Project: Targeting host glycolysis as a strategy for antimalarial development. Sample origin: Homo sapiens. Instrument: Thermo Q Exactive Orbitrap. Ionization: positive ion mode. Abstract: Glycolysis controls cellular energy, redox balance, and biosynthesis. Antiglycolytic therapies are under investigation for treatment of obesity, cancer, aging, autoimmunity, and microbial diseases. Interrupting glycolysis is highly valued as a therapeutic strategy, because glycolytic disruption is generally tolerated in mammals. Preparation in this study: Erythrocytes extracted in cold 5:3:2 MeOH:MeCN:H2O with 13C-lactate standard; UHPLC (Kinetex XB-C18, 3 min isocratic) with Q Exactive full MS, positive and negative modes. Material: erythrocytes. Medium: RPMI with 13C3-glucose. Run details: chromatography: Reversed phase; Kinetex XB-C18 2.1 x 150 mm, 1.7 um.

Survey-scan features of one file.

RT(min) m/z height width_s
0.05 79.022 9.9e7 6
0.09 81.018 4.8e6 8
0.17 122.060 2.5e5 7
0.20 100.076 9.0e6 8
0.21 279.159 3.3e6 9
0.22 79.022 9.4e7 11
0.23 205.086 4.9e5 10
0.24 220.118 3.6e5 7
0.31 122.060 2.6e5 10
0.36 131.118 1.1e7 16
0.39 79.022 8.6e7 5
0.42 81.018 4.4e6 14
0.44 79.022 8.1e7 2
0.48 79.022 8.6e7 6
0.51 74.061 1.4e7 4
0.53 122.060 2.4e5 10
0.55 79.022 8.0e7 5
0.55 81.018 3.9e6 3
0.57 79.022 8.2e7 2
0.58 102.034 1.1e6 50
0.60 79.022 8.3e7 8
0.60 81.018 3.9e6 26
0.63 74.061 1.5e7 6
0.65 131.118 1.1e7 5
0.69 79.024 6.2e5 9
0.73 131.118 1.1e7 3
0.73 100.076 8.9e6 32
0.73 122.060 2.5e5 10
0.74 79.022 7.8e7 12
0.74 74.061 1.4e7 10
0.75 301.141 3.6e5 9
0.75 349.054 2.4e5 45
0.80 100.076 9.0e6 19
0.80 122.060 2.4e5 9
0.83 79.023 7.7e5 3
0.87 79.019 1.8e6 7
0.93 79.024 4.9e5 6
0.98 79.024 4.7e5 7
0.99 74.061 1.7e7 7
1.00 82.538 9.5e6 2
